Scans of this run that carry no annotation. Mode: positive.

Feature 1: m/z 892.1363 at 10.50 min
++++ (>70%) at m/z 117.089,175.131,389.249,447.294,505.337,563.380,621.420,679.461.
+++ (30-70%) at m/z 99.077,157.103,186.122,233.173,355.070,737.505,795.549,853.589,888.605.
++ (10-30%) at m/z 115.074,157.120,215.142,313.199,371.239,448.297,503.322,561.359,680.462,738.505,854.589.

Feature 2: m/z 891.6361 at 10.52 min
++++ (>70%) at m/z 117.089,175.131,389.252,447.292,505.338,621.420.
+++ (30-70%) at m/z 99.079,157.102,157.121,186.122,233.174,331.210,563.376,679.465,737.501,738.511,795.543,853.588,888.105,888.612.
++ (10-30%) at m/z 115.074,215.145,313.196,448.299,561.361,622.420,680.461,796.546.

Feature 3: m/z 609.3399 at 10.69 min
++++ (>70%) at m/z 609.340.
+++ (30-70%) at m/z 607.326.
++ (10-30%) at m/z 117.090.
+ (<10%) at m/z 87.042,99.080,108.084,115.074,115.963,117.957,157.122,175.132,215.154,233.170,291.213,389.250,505.337,563.383.

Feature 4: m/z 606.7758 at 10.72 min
++++ (>70%) at m/z 117.089,175.131.
+++ (30-70%) at m/z 87.042,115.073.
++ (10-30%) at m/z 79.063,99.078,108.086,115.963,117.958,137.109,157.122,233.175.

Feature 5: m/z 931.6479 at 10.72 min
++++ (>70%) at m/z 931.647.
+ (<10%) at m/z 117.089,117.957,337.107,389.245,447.311,505.336,564.388,621.415,737.500,929.802.

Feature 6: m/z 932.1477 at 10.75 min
++++ (>70%) at m/z 932.149.
+ (<10%) at m/z 99.080,186.122,447.286,563.368,621.416,930.638.

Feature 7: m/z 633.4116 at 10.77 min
++++ (>70%) at m/z 630.095.
+++ (30-70%) at m/z 629.763.
++ (10-30%) at m/z 115.964,174.069,191.019,209.032,247.048,249.046,249.064,365.145,367.141,423.187,447.288,505.338,563.379,597.309,598.314,621.417,629.427,630.428,630.760.
+ (<10%) at m/z 87.043,117.088,307.101,389.253,506.333,539.273,629.088.

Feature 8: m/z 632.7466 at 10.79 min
++++ (>70%) at m/z 629.430.
+++ (30-70%) at m/z 629.096,629.764.
++ (10-30%) at m/z 630.096.
+ (<10%) at m/z 505.333,563.376,628.768,630.433.

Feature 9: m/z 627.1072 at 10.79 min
++++ (>70%) at m/z 624.033.
++ (10-30%) at m/z 542.007,625.037.
+ (<10%) at m/z 117.959,174.069,203.089,233.112,247.047,307.103,395.975,447.297,477.999,505.342,560.021,563.385,621.423,623.031.

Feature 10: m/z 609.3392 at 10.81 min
++++ (>70%) at m/z 609.340.
+++ (30-70%) at m/z 607.324.
++ (10-30%) at m/z 87.043,117.090,175.131.
+ (<10%) at m/z 81.029,97.063,99.079,101.058,108.085,115.074,115.964,117.960,157.120,158.982,166.124,225.049,233.175,285.008,331.213,371.249,447.292,505.336,563.378.

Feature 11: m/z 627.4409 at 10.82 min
++++ (>70%) at m/z 624.035.
++ (10-30%) at m/z 542.014,625.035.
+ (<10%) at m/z 115.962,117.089,155.076,174.070,203.093,223.063,232.114,233.175,249.065,261.134,307.105,389.254,438.285,447.289,477.999,478.997,479.989,505.333,563.379,623.032,625.315.

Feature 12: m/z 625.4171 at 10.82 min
++++ (>70%) at m/z 622.029.
++ (10-30%) at m/z 540.006,623.032.
+ (<10%) at m/z 477.990,558.018.

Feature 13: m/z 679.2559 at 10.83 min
++++ (>70%) at m/z 365.136.
+++ (30-70%) at m/z 337.104.
++ (10-30%) at m/z 338.104,366.136.
+ (<10%) at m/z 115.961,189.008,367.141,677.451.

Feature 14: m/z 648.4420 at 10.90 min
++++ (>70%) at m/z 648.442.
+++ (30-70%) at m/z 337.105.
+ (<10%) at m/z 115.962,117.959,119.955,174.070,177.127,186.122,191.022,203.096,249.060,261.138,307.108,338.105,389.248,505.330,621.429.

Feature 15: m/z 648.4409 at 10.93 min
++++ (>70%) at m/z 648.441.
++ (10-30%) at m/z 337.104.
+ (<10%) at m/z 115.074,115.964,119.954,174.071,189.003,191.013,203.094,249.063,338.110,351.728,389.251,409.760,438.285,467.307,503.316,505.325,540.280,563.368,621.425,636.714,643.300.

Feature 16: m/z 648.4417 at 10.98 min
++++ (>70%) at m/z 648.442.
+ (<10%) at m/z 115.962,117.089,117.958,174.072,203.092,232.114,247.048,249.057,307.102,337.104,338.108,351.222,380.245,389.254,409.267,447.298,467.304,496.329,505.334,525.857,554.364,563.371,621.420.

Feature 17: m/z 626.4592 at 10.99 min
++++ (>70%) at m/z 623.032.
++ (10-30%) at m/z 541.013,624.034.
+ (<10%) at m/z 478.992,559.021,622.029.

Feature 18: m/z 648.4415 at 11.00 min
++++ (>70%) at m/z 648.441.
+ (<10%) at m/z 115.963,117.089,174.072,191.023,203.090,247.046,249.061,307.103,337.105,338.107,351.231,365.141,389.246,409.272,438.287,438.786,467.313,496.328,505.328,539.277,563.375,564.391,621.421,622.420.

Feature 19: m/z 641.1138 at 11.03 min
++++ (>70%) at m/z 380.244,389.251,409.265,438.287,447.292,467.308,496.329.
+++ (30-70%) at m/z 117.089,351.222,371.238,380.748,409.769,438.788,505.334,525.349,563.377,621.421.
++ (10-30%) at m/z 175.131,313.198,322.201,342.216,445.276,467.810,496.832,525.852,545.362,554.370,554.875.

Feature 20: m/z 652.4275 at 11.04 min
++++ (>70%) at m/z 649.110.
+++ (30-70%) at m/z 337.104,648.774,649.443.
++ (10-30%) at m/z 648.447,649.777.
+ (<10%) at m/z 115.962,117.088,117.957,174.073,247.045,249.062,307.100,309.096,338.111,365.145,447.292,481.234,505.330,539.271,621.417,650.112,650.453.

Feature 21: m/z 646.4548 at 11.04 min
++++ (>70%) at m/z 337.103.
+++ (30-70%) at m/z 203.091.
++ (10-30%) at m/z 115.074,117.959,155.078,161.082,174.072,175.069,186.119,232.113,249.060,351.226,380.250,389.251,447.296,496.322,505.332,554.379,563.371,621.422,622.422.

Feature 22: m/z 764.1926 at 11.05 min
++++ (>70%) at m/z 764.191.
+ (<10%) at m/z 87.043,115.963,380.245.

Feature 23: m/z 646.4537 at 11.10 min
++++ (>70%) at m/z 337.103.
+++ (30-70%) at m/z 203.091,438.287,447.291,496.333,563.375,621.419.
++ (10-30%) at m/z 117.958,155.075,174.070,175.135,204.092,232.111,261.132,302.203,380.245,389.247,409.265,429.286,467.307,505.334,525.355,525.862,539.254,545.364,554.877,555.375,597.320.

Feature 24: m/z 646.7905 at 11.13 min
++++ (>70%) at m/z 337.105.
+++ (30-70%) at m/z 115.963.
++ (10-30%) at m/z 81.029,99.081,117.089,155.074,174.070,175.131,232.116,351.227,380.249,389.250,408.261,409.263,438.292,438.788,447.297,467.307,496.331,505.336,583.903,621.408.

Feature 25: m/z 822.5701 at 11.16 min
++++ (>70%) at m/z 822.569.
+ (<10%) at m/z 115.962,117.090,117.958,232.112,233.081,409.269,467.312,583.878,649.438,764.195,764.529,764.855,765.196,765.545.

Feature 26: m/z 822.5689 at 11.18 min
++++ (>70%) at m/z 822.569.
+ (<10%) at m/z 175.128,380.251,467.802,525.345,764.190,764.519,764.857,765.189,765.541.

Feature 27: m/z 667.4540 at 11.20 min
++++ (>70%) at m/z 667.453.
+ (<10%) at m/z 117.957,155.071,365.140,438.293,496.828,621.425,664.455,665.573,665.947.

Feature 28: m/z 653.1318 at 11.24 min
++++ (>70%) at m/z 337.104.
++ (10-30%) at m/z 108.084,115.963,338.108,651.446.
+ (<10%) at m/z 95.083,99.077,117.092,117.957,156.986,157.117,166.129,175.131,233.169,244.166,313.198,349.262,389.250,447.292,563.377,621.419,634.644,649.443,649.768.

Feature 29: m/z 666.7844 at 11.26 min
++++ (>70%) at m/z 666.782.
++ (10-30%) at m/z 117.089,438.285,438.790,621.419,663.457.
+ (<10%) at m/z 174.070,447.298,467.303,467.805,496.330,505.332,554.372,563.372,574.889,583.389,662.521,664.459.

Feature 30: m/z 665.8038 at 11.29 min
++++ (>70%) at m/z 447.289,467.306,663.474.
+++ (30-70%) at m/z 117.089,313.193,389.246,409.265,409.763,438.290,438.789,496.311,505.337,525.344,563.384,662.462,662.811,663.655.

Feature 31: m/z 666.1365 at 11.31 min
++++ (>70%) at m/z 389.245,447.290,505.335,663.479.
+++ (30-70%) at m/z 175.131,313.202,331.209,365.145,371.242,409.265,438.290,467.308,496.330,621.412,622.426.

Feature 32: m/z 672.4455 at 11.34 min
++++ (>70%) at m/z 668.794,669.126.
+++ (30-70%) at m/z 669.459,672.452.
++ (10-30%) at m/z 232.113,668.124,668.456.
+ (<10%) at m/z 117.956,157.120,174.071,175.135,203.087,204.088,209.027,305.088,307.106,337.107,389.254,463.237,505.328,506.339,539.269,597.313,621.414,655.353,667.457,668.397,669.791.

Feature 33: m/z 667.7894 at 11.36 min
++++ (>70%) at m/z 667.789.
+ (<10%) at m/z 665.952,666.209.

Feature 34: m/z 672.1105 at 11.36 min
++++ (>70%) at m/z 668.457,668.792.
+++ (30-70%) at m/z 669.126.
++ (10-30%) at m/z 668.128,669.462.
+ (<10%) at m/z 667.792,672.116.

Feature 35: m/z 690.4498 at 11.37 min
++++ (>70%) at m/z 667.455,667.789.
+++ (30-70%) at m/z 668.123.
++ (10-30%) at m/z 668.459,668.790,686.805,687.132,687.450.
+ (<10%) at m/z 687.808,688.132,688.447.

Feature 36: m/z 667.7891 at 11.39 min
++++ (>70%) at m/z 667.789.
+ (<10%) at m/z 666.202.

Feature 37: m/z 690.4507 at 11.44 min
++++ (>70%) at m/z 667.788,687.136,687.467.
+++ (30-70%) at m/z 667.455,668.120,686.801,687.804.
++ (10-30%) at m/z 668.459,688.137.
+ (<10%) at m/z 132.990,216.920,337.107,668.787,686.431,688.468,688.780.

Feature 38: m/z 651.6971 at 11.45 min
++++ (>70%) at m/z 337.103.
+++ (30-70%) at m/z 651.697.
++ (10-30%) at m/z 338.104,648.443,648.776.
+ (<10%) at m/z 108.084,119.952,157.120,233.177,331.208,371.240,649.433.

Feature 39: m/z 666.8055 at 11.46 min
++++ (>70%) at m/z 389.252,409.266,663.478.
+++ (30-70%) at m/z 90.973,117.090,158.961,371.236,447.283,487.834,496.271,563.375,609.348,621.418,648.907,662.043.

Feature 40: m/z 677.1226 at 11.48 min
++++ (>70%) at m/z 677.120.
+++ (30-70%) at m/z 365.135.
++ (10-30%) at m/z 337.105,366.138,496.326.
+ (<10%) at m/z 338.107,351.227,371.242,380.244,389.255,437.774,438.282,438.797,447.294,467.315,496.851,525.355,554.382,554.871,641.447,661.791.

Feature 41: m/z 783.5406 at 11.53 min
++++ (>70%) at m/z 783.540.
++ (10-30%) at m/z 781.188.
+ (<10%) at m/z 129.986,337.102,686.803,687.791,764.529,764.876,779.862,780.208,780.528.

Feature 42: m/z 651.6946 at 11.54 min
++++ (>70%) at m/z 337.103.
+++ (30-70%) at m/z 651.696.
++ (10-30%) at m/z 338.106.
+ (<10%) at m/z 648.106,648.438,649.447.

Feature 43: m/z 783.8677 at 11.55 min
++++ (>70%) at m/z 783.874.
++ (10-30%) at m/z 781.193.
+ (<10%) at m/z 226.952,337.102,686.804,687.136,780.865,782.185.

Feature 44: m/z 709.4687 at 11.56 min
++++ (>70%) at m/z 686.804,687.134.
+++ (30-70%) at m/z 687.470,687.803.
++ (10-30%) at m/z 365.138,686.462,707.165.
+ (<10%) at m/z 158.961,216.923,367.141,686.128,687.062,688.145,706.477,707.479.

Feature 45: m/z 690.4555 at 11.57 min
++++ (>70%) at m/z 687.137,687.471.
+++ (30-70%) at m/z 686.803,687.806.
++ (10-30%) at m/z 688.140.
+ (<10%) at m/z 688.473.

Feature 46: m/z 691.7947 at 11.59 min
++++ (>70%) at m/z 688.138.
+++ (30-70%) at m/z 687.805,688.472,688.806,691.796.
++ (10-30%) at m/z 226.948,667.465,667.787,668.129,687.467,689.138.
+ (<10%) at m/z 668.467.

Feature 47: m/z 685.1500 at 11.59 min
++++ (>70%) at m/z 438.292,467.309.
+++ (30-70%) at m/z 90.975,216.922,226.952,331.207,437.285,496.824,505.326,665.955,667.778,681.830,682.126,682.215.

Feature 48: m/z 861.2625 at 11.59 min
++++ (>70%) at m/z 861.263.
+ (<10%) at m/z 184.890,226.953,467.319,686.803,687.128,687.469,857.905,858.243,859.229.

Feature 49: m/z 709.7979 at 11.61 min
++++ (>70%) at m/z 686.805,687.135,687.472.
+++ (30-70%) at m/z 687.802.
++ (10-30%) at m/z 365.130,688.147.
+ (<10%) at m/z 687.236,688.808,706.816,707.164,707.500,708.172.

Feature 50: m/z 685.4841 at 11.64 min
++++ (>70%) at m/z 409.263,447.299.
+++ (30-70%) at m/z 90.975,129.986,226.954,233.173,467.302,467.805,496.833,505.337,506.346,563.381,666.208,679.463,680.470,682.552.

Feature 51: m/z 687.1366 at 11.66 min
++++ (>70%) at m/z 687.137.
+ (<10%) at m/z 685.433.

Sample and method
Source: Homo sapiens
Instrument: maXis
Run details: clinical group: pregnant; material: rectal swab; method: C18 RP-UHPLC, positive, Bruker maXis Impact; treatment: before probiotic supplement
Project: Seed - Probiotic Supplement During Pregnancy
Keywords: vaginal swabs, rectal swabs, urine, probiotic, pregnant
